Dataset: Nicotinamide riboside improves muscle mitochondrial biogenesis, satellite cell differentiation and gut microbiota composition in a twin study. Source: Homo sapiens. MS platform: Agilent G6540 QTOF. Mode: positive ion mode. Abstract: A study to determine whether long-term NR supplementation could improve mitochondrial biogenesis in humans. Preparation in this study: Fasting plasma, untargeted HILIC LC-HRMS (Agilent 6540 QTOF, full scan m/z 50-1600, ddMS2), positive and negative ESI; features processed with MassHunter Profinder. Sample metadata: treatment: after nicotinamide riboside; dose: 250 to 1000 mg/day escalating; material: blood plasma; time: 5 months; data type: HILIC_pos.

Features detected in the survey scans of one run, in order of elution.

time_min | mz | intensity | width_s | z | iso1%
1.31 | 585.230 | 1.2e3 | 4 | 1 | 43
1.31 | 172.169 | 7.2e2 | 3 | - | -
1.31 | 691.541 | 3.8e2 | 3 | - | -
1.32 | 590.324 | 1.6e3 | 3 | - | -
1.32 | 989.657 | 1.5e3 | 3 | 1 | 64
1.32 | 606.294 | 1.0e3 | 2 | - | -
1.32 | 1135.672 | 8.4e2 | 2 | - | -
1.32 | 601.471 | 5.9e2 | 17 | - | -
1.32 | 282.279 | 5.6e2 | 11 | - | -
1.32 | 243.132 | 5.5e2 | 2 | - | -
1.32 | 363.308 | 5.4e2 | 4 | - | -
1.32 | 538.535 | 5.2e2 | 7 | - | -
1.32 | 688.517 | 4.6e2 | 10 | - | -
1.32 | 1062.652 | 4.4e2 | 4 | - | -
1.32 | 131.162 | 3.8e2 | 3 | - | -
1.33 | 582.297 | 2.1e3 | 2 | - | -
1.33 | 272.186 | 2.0e3 | 3 | - | -
1.33 | 316.320 | 6.3e2 | 12 | - | -
1.33 | 234.221 | 6.1e2 | 7 | - | -
1.33 | 562.422 | 5.9e2 | 4 | - | -
1.33 | 157.133 | 5.6e2 | 12 | - | -
1.33 | 283.171 | 4.4e2 | 4 | - | -
1.33 | 292.158 | 4.1e2 | 2 | - | -
1.34 | 562.324 | 1.5e3 | 5 | 1 | 38
1.34 | 776.514 | 1.0e3 | 5 | 1 | 42
1.34 | 590.379 | 6.7e2 | 4 | - | -
1.34 | 109.076 | 6.7e2 | 17 | - | -
1.36 | 136.048 | 1.4e3 | 4 | - | -
1.36 | 72.044 | 6.5e2 | 3 | - | -
1.36 | 469.390 | 6.0e2 | 10 | - | -
1.37 | 1567.059 | 1.6e3 | 3 | 1 | 73
1.37 | 506.360 | 1.6e3 | 5 | - | -
1.37 | 1570.077 | 1.1e3 | 2 | 1 | 96
1.37 | 1589.041 | 1.0e3 | 3 | 1 | 100
1.37 | 199.156 | 9.6e2 | 3 | - | -
1.37 | 152.022 | 7.1e2 | 4 | - | -
1.37 | 175.988 | 7.0e2 | 4 | - | -
1.37 | 1083.661 | 6.5e2 | 3 | - | -
1.37 | 582.422 | 4.4e2 | 7 | - | -
1.37 | 1109.639 | 3.9e2 | 5 | - | -
1.38 | 672.288 | 2.1e3 | 4 | - | -
1.38 | 1587.029 | 8.1e2 | 4 | 1 | 71
1.38 | 292.046 | 6.6e2 | 5 | - | -
1.38 | 1085.652 | 6.4e2 | 7 | - | -
1.38 | 239.149 | 6.2e2 | 8 | - | -
1.38 | 534.353 | 6.1e2 | 2 | - | -
1.38 | 137.114 | 5.4e2 | 8 | - | -
1.38 | 159.106 | 4.4e2 | 4 | - | -
1.40 | 396.162 | 1.6e3 | 3 | - | -
1.40 | 217.014 | 1.4e3 | 6 | - | -
1.40 | 1565.036 | 1.1e3 | 4 | 1 | 89
1.40 | 151.061 | 6.8e2 | 2 | - | -
1.40 | 610.367 | 5.3e2 | 3 | - | -
1.40 | 1096.608 | 5.3e2 | 2 | - | -
1.40 | 391.342 | 4.8e2 | 12 | - | -
1.40 | 1072.168 | 4.0e2 | 2 | - | -
1.41 | 682.327 | 2.2e3 | 2 | 1 | 32
1.41 | 526.864 | 1.0e3 | 6 | - | -
1.41 | 171.149 | 9.0e2 | 3 | - | -
1.41 | 1051.677 | 7.8e2 | 3 | - | -
1.41 | 532.337 | 6.5e2 | 6 | - | -
1.41 | 1094.606 | 5.7e2 | 3 | - | -
1.41 | 219.013 | 5.1e2 | 7 | - | -
1.41 | 339.289 | 5.1e2 | 4 | - | -
1.41 | 316.318 | 4.9e2 | 17 | - | -
1.42 | 987.639 | 1.7e3 | 2 | - | -
1.42 | 330.230 | 1.0e3 | 4 | - | -
1.42 | 534.389 | 6.7e2 | 4 | - | -
1.42 | 1092.586 | 5.3e2 | 3 | - | -
1.42 | 1279.910 | 4.7e2 | 7 | - | -
1.43 | 1559.003 | 1.6e3 | 2 | 1 | 80
1.43 | 578.391 | 1.2e3 | 3 | - | -
1.43 | 619.255 | 5.8e2 | 5 | - | -
1.44 | 1081.600 | 1.6e3 | 4 | 1 | 46
1.44 | 963.638 | 1.0e3 | 4 | 1 | 87
1.44 | 1054.630 | 8.0e2 | 3 | - | -
1.44 | 1532.982 | 7.8e2 | 4 | 1 | 96
1.44 | 337.273 | 6.4e2 | 2 | - | -
1.44 | 1068.580 | 6.0e2 | 4 | 1 | 59
1.45 | 166.063 | 2.1e3 | 5 | - | -
1.45 | 142.087 | 1.6e3 | 7 | - | -
1.45 | 257.113 | 7.1e2 | 4 | - | -
1.45 | 1053.619 | 6.5e2 | 3 | - | -
1.45 | 1032.140 | 6.1e2 | 3 | - | -
1.46 | 258.110 | 2.0e3 | 5 | - | -
1.46 | 1019.130 | 1.3e3 | 4 | - | -
1.46 | 104.107 | 1.1e3 | 5 | - | -
1.46 | 1031.131 | 1.1e3 | 3 | 2 | 88
1.46 | 599.439 | 7.4e2 | 2 | - | -
1.46 | 498.050 | 5.2e2 | 6 | - | -
1.46 | 1253.898 | 4.8e2 | 6 | 1 | 73
1.46 | 782.459 | 4.4e2 | 5 | 2 | 151
1.47 | 313.274 | 1.5e3 | 4 | - | -
1.47 | 1508.980 | 1.5e3 | 4 | 1 | 81
1.47 | 1029.624 | 1.2e3 | 3 | 2 | 87
1.47 | 770.461 | 7.1e2 | 4 | 2 | 122
1.47 | 163.123 | 6.9e2 | 4 | - | -
1.47 | 1035.632 | 5.3e2 | 4 | - | -
1.48 | 1044.578 | 1.5e3 | 4 | 1 | 81
1.48 | 506.320 | 8.6e2 | 4 | - | -
1.48 | 381.341 | 5.6e2 | 3 | - | -
1.48 | 1277.892 | 4.9e2 | 5 | - | -
1.48 | 262.253 | 4.8e2 | 38 | - | -
1.49 | 384.772 | 2.1e3 | 4 | 2 | 59
1.49 | 1011.635 | 2.0e3 | 3 | 1 | 38
1.49 | 595.254 | 1.5e3 | 5 | - | -
1.49 | 212.172 | 3.9e2 | 4 | - | -
1.49 | 251.154 | 3.8e2 | 8 | - | -
1.50 | 208.134 | 1.2e3 | 4 | - | -
1.50 | 585.226 | 1.1e3 | 2 | - | -
1.50 | 574.314 | 7.6e2 | 4 | - | -
1.50 | 506.360 | 7.1e2 | 6 | - | -
1.50 | 476.312 | 7.0e2 | 4 | - | -
1.50 | 504.337 | 6.7e2 | 3 | - | -
1.50 | 538.535 | 5.7e2 | 14 | - | -
1.50 | 378.326 | 5.1e2 | 6 | - | -
1.50 | 999.648 | 4.6e2 | 4 | - | -
1.51 | 975.642 | 1.3e3 | 2 | - | -
1.51 | 504.306 | 1.1e3 | 4 | - | -
1.51 | 1001.664 | 1.0e3 | 4 | - | -
1.51 | 532.279 | 7.1e2 | 4 | 1 | 49
1.51 | 243.134 | 6.6e2 | 11 | - | -
1.51 | 540.302 | 5.4e2 | 9 | - | -
1.51 | 781.556 | 4.3e2 | 13 | - | -
1.51 | 138.091 | 4.2e2 | 4 | - | -
1.52 | 640.316 | 1.2e3 | 4 | - | -
1.52 | 210.159 | 5.2e2 | 7 | - | -
1.52 | 150.127 | 5.0e2 | 8 | - | -
1.52 | 224.174 | 4.0e2 | 7 | - | -
1.52 | 632.183 | 3.9e2 | 4 | - | -
1.53 | 492.308 | 1.7e3 | 5 | - | -
1.53 | 480.308 | 1.2e3 | 4 | - | -
1.53 | 504.342 | 1.1e3 | 4 | - | -
1.53 | 557.443 | 8.0e2 | 10 | - | -
1.53 | 268.153 | 6.7e2 | 3 | - | -
1.53 | 746.558 | 5.1e2 | 23 | - | -
1.53 | 630.180 | 4.7e2 | 4 | - | -
1.53 | 208.168 | 3.8e2 | 5 | - | -
1.53 | 788.611 | 3.6e2 | 7 | - | -
1.54 | 154.061 | 1.7e3 | 4 | - | -
1.54 | 159.028 | 1.5e3 | 3 | - | -
1.54 | 181.084 | 1.2e3 | 3 | - | -
1.54 | 242.222 | 6.9e2 | 4 | - | -
1.54 | 282.279 | 6.6e2 | 12 | - | -
1.54 | 709.100 | 4.9e2 | 4 | - | -
1.54 | 422.349 | 4.7e2 | 5 | - | -
1.54 | 713.103 | 3.8e2 | 2 | - | -
1.55 | 267.170 | 6.4e2 | 4 | - | -
1.55 | 440.385 | 5.4e2 | 6 | - | -
1.55 | 229.199 | 5.2e2 | 5 | - | -
1.55 | 565.569 | 4.8e2 | 5 | - | -
1.55 | 170.129 | 4.3e2 | 5 | - | -
1.55 | 426.361 | 4.2e2 | 5 | - | -
1.55 | 243.210 | 4.1e2 | 7 | - | -
1.55 | 245.193 | 3.8e2 | 4 | - | -
1.55 | 675.673 | 3.7e2 | 2 | - | -
1.56 | 480.341 | 1.2e3 | 10 | 1 | 39
1.56 | 815.009 | 5.8e2 | 3 | - | -
1.56 | 72.081 | 5.0e2 | 3 | - | -
1.56 | 309.295 | 4.3e2 | 6 | - | -
1.56 | 283.174 | 4.1e2 | 13 | - | -
1.56 | 301.120 | 4.0e2 | 4 | - | -
1.56 | 732.548 | 3.9e2 | 24 | - | -
1.57 | 60.080 | 1.6e3 | 3 | - | -
1.57 | 935.606 | 9.5e2 | 2 | - | -
1.57 | 347.234 | 8.0e2 | 4 | - | -
1.57 | 493.298 | 5.4e2 | 2 | - | -
1.57 | 214.181 | 5.3e2 | 8 | - | -
1.57 | 382.139 | 5.3e2 | 4 | - | -
1.57 | 733.551 | 3.7e2 | 6 | - | -
1.58 | 227.174 | 1.0e3 | 10 | - | -
1.58 | 209.165 | 3.8e2 | 4 | - | -
1.58 | 475.280 | 3.6e2 | 4 | - | -
1.59 | 464.283 | 1.6e3 | 4 | - | -
1.59 | 506.262 | 8.0e2 | 4 | - | -
1.59 | 312.156 | 7.5e2 | 8 | - | -
1.59 | 146.027 | 7.2e2 | 7 | - | -
1.59 | 302.197 | 5.3e2 | 4 | - | -
1.59 | 168.120 | 5.2e2 | 7 | - | -
1.59 | 171.150 | 5.2e2 | 10 | - | -
1.59 | 195.185 | 5.1e2 | 31 | - | -
1.59 | 283.129 | 4.7e2 | 4 | - | -
1.59 | 429.339 | 4.5e2 | 6 | - | -
1.60 | 199.129 | 6.9e2 | 13 | - | -
1.60 | 391.287 | 6.2e2 | 13 | - | -
1.60 | 145.075 | 5.4e2 | 5 | - | -
1.60 | 364.142 | 5.2e2 | 7 | - | -
1.60 | 148.112 | 5.1e2 | 5 | - | -
1.60 | 136.049 | 4.9e2 | 15 | - | -
1.60 | 111.056 | 4.7e2 | 7 | - | -
1.60 | 352.323 | 4.1e2 | 6 | - | -
1.60 | 260.163 | 4.1e2 | 5 | - | -
1.60 | 394.162 | 3.7e2 | 7 | - | -
1.61 | 300.200 | 5.8e2 | 8 | - | -
1.61 | 540.362 | 5.1e2 | 5 | - | -
1.61 | 155.118 | 4.8e2 | 9 | - | -
1.62 | 193.141 | 6.5e2 | 4 | - | -
1.62 | 301.185 | 5.1e2 | 5 | - | -
1.62 | 408.177 | 4.7e2 | 6 | - | -
1.62 | 337.319 | 3.7e2 | 7 | - | -
1.63 | 279.131 | 1.0e3 | 4 | - | -
1.63 | 466.290 | 9.1e2 | 5 | - | -
1.63 | 337.143 | 8.6e2 | 34 | - | -
1.64 | 60.055 | 1.1e3 | 2 | - | -
1.64 | 585.226 | 5.2e2 | 10 | - | -
1.64 | 372.274 | 4.9e2 | 18 | - | -
1.65 | 454.328 | 6.2e2 | 4 | - | -
1.65 | 156.113 | 5.9e2 | 8 | - | -
1.65 | 213.196 | 4.9e2 | 24 | - | -
1.65 | 454.374 | 4.9e2 | 4 | - | -
1.65 | 703.580 | 4.1e2 | 5 | - | -
1.65 | 371.165 | 3.7e2 | 3 | - | -
1.66 | 322.288 | 5.0e2 | 7 | - | -
1.66 | 243.207 | 5.0e2 | 3 | - | -
1.66 | 688.518 | 4.5e2 | 47 | - | -
1.66 | 484.407 | 4.1e2 | 13 | - | -
1.66 | 633.256 | 3.9e2 | 2 | - | -
1.67 | 168.123 | 7.3e2 | 23 | - | -
1.67 | 285.298 | 7.1e2 | 16 | - | -
1.67 | 378.327 | 6.5e2 | 9 | - | -
1.67 | 347.315 | 4.7e2 | 21 | - | -
1.68 | 153.101 | 4.6e2 | 3 | - | -
1.68 | 224.129 | 4.4e2 | 10 | - | -
1.68 | 256.175 | 4.1e2 | 10 | - | -
1.68 | 356.076 | 4.0e2 | 9 | - | -
1.69 | 143.118 | 1.9e3 | 5 | - | -
1.69 | 777.691 | 7.0e2 | 4 | - | -
1.69 | 391.343 | 6.6e2 | 15 | - | -
1.70 | 163.042 | 4.5e2 | 2 | - | -
1.71 | 302.197 | 2.1e3 | 4 | - | -
1.71 | 245.151 | 1.7e3 | 5 | - | -
1.71 | 464.313 | 1.6e3 | 4 | 1 | 36
1.71 | 213.140 | 7.6e2 | 6 | - | -
1.71 | 195.148 | 5.9e2 | 17 | - | -
1.71 | 199.181 | 5.0e2 | 5 | - | -
1.71 | 283.178 | 4.2e2 | 2 | - | -
1.72 | 229.198 | 6.1e2 | 5 | - | -
1.72 | 251.184 | 4.3e2 | 21 | - | -
1.72 | 398.374 | 3.8e2 | 12 | - | -
1.72 | 440.389 | 3.8e2 | 6 | - | -
1.73 | 440.278 | 1.1e3 | 4 | - | -
1.73 | 548.276 | 8.2e2 | 4 | - | -
1.73 | 358.092 | 7.1e2 | 13 | - | -
1.73 | 119.089 | 6.4e2 | 6 | - | -
1.73 | 428.380 | 5.7e2 | 11 | - | -
1.73 | 154.073 | 5.1e2 | 4 | - | -
1.73 | 309.294 | 4.4e2 | 6 | - | -
1.73 | 422.344 | 4.2e2 | 16 | - | -
1.74 | 485.358 | 1.9e3 | 4 | 1 | 43
1.74 | 244.191 | 1.4e3 | 35 | - | -
1.74 | 363.310 | 9.5e2 | 4 | - | -
1.74 | 378.322 | 6.7e2 | 6 | - | -
1.74 | 528.308 | 5.9e2 | 5 | - | -
1.74 | 452.314 | 4.1e2 | 4 | - | -
1.74 | 528.435 | 3.8e2 | 4 | - | -
1.75 | 524.273 | 9.3e2 | 3 | - | -
1.75 | 534.317 | 8.7e2 | 6 | - | -
1.75 | 277.199 | 4.2e2 | 16 | - | -
1.75 | 223.216 | 4.1e2 | 20 | - | -
1.75 | 127.085 | 3.7e2 | 10 | - | -
1.75 | 703.565 | 3.6e2 | 7 | - | -
1.76 | 384.347 | 1.5e3 | 43 | - | -
1.76 | 243.137 | 8.1e2 | 4 | - | -
1.76 | 316.322 | 6.7e2 | 12 | - | -
1.76 | 680.512 | 4.2e2 | 3 | - | -
1.76 | 251.155 | 3.9e2 | 7 | - | -
1.76 | 665.460 | 3.9e2 | 7 | - | -
1.77 | 166.074 | 1.2e3 | 4 | - | -
1.77 | 312.327 | 9.8e2 | 13 | - | -
1.77 | 226.179 | 7.8e2 | 4 | - | -
1.77 | 199.131 | 5.2e2 | 6 | - | -
1.77 | 352.322 | 4.5e2 | 4 | - | -
1.77 | 327.199 | 4.1e2 | 4 | - | -
1.77 | 133.083 | 3.7e2 | 10 | - | -
1.78 | 504.307 | 8.1e2 | 4 | 1 | 26
1.78 | 257.223 | 5.6e2 | 19 | - | -
1.78 | 167.153 | 3.9e2 | 14 | - | -
1.78 | 283.140 | 3.7e2 | 2 | - | -
1.79 | 482.324 | 1.5e3 | 4 | - | -
1.79 | 483.408 | 1.4e3 | 70 | - | -
1.79 | 129.102 | 1.0e3 | 6 | - | -
1.79 | 460.279 | 6.5e2 | 4 | - | -
1.79 | 111.055 | 5.0e2 | 11 | - | -
1.80 | 512.334 | 2.1e3 | 6 | 1 | 38
1.80 | 378.328 | 5.7e2 | 12 | - | -
1.80 | 283.171 | 4.4e2 | 6 | - | -
1.80 | 148.111 | 3.6e2 | 6 | - | -
1.81 | 659.513 | 5.7e2 | 18 | - | -
1.81 | 396.359 | 4.0e2 | 11 | - | -
1.82 | 266.114 | 8.6e2 | 6 | - | -
1.82 | 312.156 | 6.1e2 | 3 | - | -
1.82 | 601.471 | 5.7e2 | 26 | - | -
1.82 | 131.162 | 4.9e2 | 30 | - | -
1.82 | 208.133 | 4.8e2 | 5 | - | -
1.83 | 134.118 | 1.2e3 | 4 | - | -
1.83 | 406.204 | 4.7e2 | 6 | - | -
1.83 | 279.169 | 4.5e2 | 5 | - | -
1.84 | 226.082 | 1.3e3 | 5 | - | -
1.84 | 239.148 | 8.1e2 | 7 | - | -
1.84 | 136.050 | 4.9e2 | 11 | - | -
1.84 | 243.207 | 4.8e2 | 4 | - | -
1.84 | 319.285 | 4.3e2 | 13 | - | -
1.84 | 659.505 | 4.0e2 | 6 | - | -
1.85 | 571.460 | 1.0e3 | 28 | - | -
1.85 | 391.283 | 5.1e2 | 12 | - | -
1.86 | 145.134 | 9.3e2 | 4 | - | -
1.86 | 334.306 | 4.6e2 | 4 | - | -
1.87 | 227.175 | 1.3e3 | 15 | - | -
1.87 | 664.457 | 1.3e3 | 25 | - | -
1.87 | 157.133 | 6.3e2 | 49 | - | -
1.87 | 381.339 | 5.9e2 | 29 | - | -
1.87 | 210.160 | 4.7e2 | 31 | - | -
1.88 | 500.275 | 1.5e3 | 4 | 1 | 37
1.88 | 226.180 | 7.3e2 | 4 | - | -
1.88 | 810.597 | 4.6e2 | 15 | - | -
1.88 | 126.110 | 3.7e2 | 8 | - | -
1.89 | 265.116 | 1.3e3 | 4 | - | -
1.89 | 272.234 | 8.9e2 | 2 | - | -
1.89 | 538.349 | 8.5e2 | 6 | - | -
1.89 | 260.070 | 5.3e2 | 4 | - | -
1.90 | 540.366 | 2.2e3 | 5 | 1 | 40
1.90 | 494.810 | 8.2e2 | 7 | - | -
1.90 | 139.051 | 5.9e2 | 11 | - | -
1.90 | 181.072 | 5.4e2 | 4 | - | -
1.90 | 484.404 | 4.9e2 | 12 | - | -
1.90 | 156.113 | 4.5e2 | 9 | - | -
1.91 | 199.083 | 2.0e3 | 4 | - | -
1.91 | 336.316 | 9.2e2 | 45 | - | -
1.91 | 100.050 | 7.0e2 | 4 | - | -
1.91 | 143.154 | 6.8e2 | 7 | - | -
1.91 | 440.382 | 6.3e2 | 6 | - | -
1.91 | 538.544 | 4.4e2 | 7 | - | -
1.92 | 454.295 | 2.1e3 | 5 | 1 | 27
1.92 | 243.184 | 1.8e3 | 4 | - | -
1.92 | 485.359 | 1.2e3 | 4 | - | -
1.92 | 536.334 | 9.4e2 | 6 | - | -
1.92 | 476.276 | 8.7e2 | 4 | - | -
1.92 | 257.223 | 6.5e2 | 23 | - | -
1.92 | 365.343 | 6.3e2 | 10 | - | -
1.92 | 440.359 | 5.8e2 | 7 | - | -
1.92 | 272.231 | 4.5e2 | 4 | - | -
1.93 | 626.302 | 1.2e3 | 4 | 1 | 29
1.93 | 299.140 | 7.1e2 | 5 | - | -
1.93 | 221.170 | 6.8e2 | 3 | - | -
1.93 | 229.197 | 5.9e2 | 21 | - | -
1.93 | 301.118 | 5.4e2 | 5 | - | -
1.93 | 172.097 | 4.2e2 | 9 | - | -
1.93 | 167.117 | 4.1e2 | 9 | - | -
1.93 | 169.133 | 3.8e2 | 13 | - | -
1.95 | 242.220 | 7.8e2 | 8 | - | -
1.95 | 530.323 | 5.3e2 | 5 | - | -
1.95 | 708.498 | 4.6e2 | 46 | - | -
1.95 | 137.071 | 4.2e2 | 4 | - | -
1.96 | 312.326 | 1.3e3 | 46 | - | -
1.96 | 175.079 | 9.9e2 | 4 | - | -
1.96 | 112.039 | 8.4e2 | 4 | - | -
1.96 | 385.348 | 5.8e2 | 12 | - | -
1.96 | 410.344 | 4.6e2 | 10 | - | -
1.97 | 192.106 | 1.7e3 | 4 | - | -
1.97 | 310.164 | 1.2e3 | 3 | - | -
1.97 | 551.208 | 7.0e2 | 3 | - | -
1.97 | 672.523 | 4.5e2 | 23 | - | -
1.97 | 615.179 | 4.2e2 | 4 | - | -
1.98 | 564.249 | 8.1e2 | 4 | - | -
1.98 | 1052.585 | 7.5e2 | 3 | 1 | 59
1.98 | 289.295 | 4.9e2 | 6 | - | -
1.98 | 780.554 | 4.0e2 | 12 | - | -
1.98 | 141.101 | 3.8e2 | 8 | - | -
1.99 | 546.258 | 7.4e2 | 7 | - | -
1.99 | 378.324 | 7.0e2 | 17 | - | -
1.99 | 570.257 | 6.6e2 | 4 | - | -
2.00 | 276.196 | 1.3e3 | 58 | - | -
2.00 | 1027.579 | 9.6e2 | 4 | 1 | 52
2.00 | 122.054 | 8.0e2 | 12 | - | -
2.00 | 1049.561 | 5.6e2 | 3 | - | -
2.01 | 174.124 | 1.0e3 | 5 | - | -
2.01 | 707.496 | 5.8e2 | 7 | - | -
2.01 | 538.538 | 4.9e2 | 32 | - | -
2.01 | 185.165 | 4.1e2 | 18 | - | -
2.02 | 540.253 | 7.3e2 | 4 | - | -
2.02 | 391.343 | 6.4e2 | 9 | - | -
2.02 | 1004.583 | 4.9e2 | 4 | - | -
2.03 | 105.954 | 1.6e3 | 27 | - | -
2.03 | 162.127 | 7.8e2 | 4 | - | -
2.03 | 153.138 | 4.9e2 | 4 | - | -
2.04 | 148.111 | 5.3e2 | 3 | - | -
2.04 | 243.206 | 4.9e2 | 20 | - | -
2.05 | 534.318 | 1.7e3 | 6 | 1 | 24
2.05 | 585.476 | 6.5e2 | 15 | - | -
2.05 | 142.096 | 4.7e2 | 28 | - | -
2.05 | 1005.592 | 4.4e2 | 4 | - | -
2.06 | 336.311 | 9.6e2 | 4 | - | -
2.06 | 145.985 | 9.1e2 | 10 | - | -
2.06 | 234.222 | 6.1e2 | 5 | - | -
2.06 | 710.205 | 6.0e2 | 42 | - | -
2.06 | 213.142 | 5.6e2 | 6 | - | -
2.06 | 155.117 | 5.3e2 | 13 | - | -
2.06 | 111.091 | 4.8e2 | 24 | - | -
2.06 | 111.055 | 4.3e2 | 9 | - | -
2.06 | 402.234 | 4.1e2 | 6 | - | -
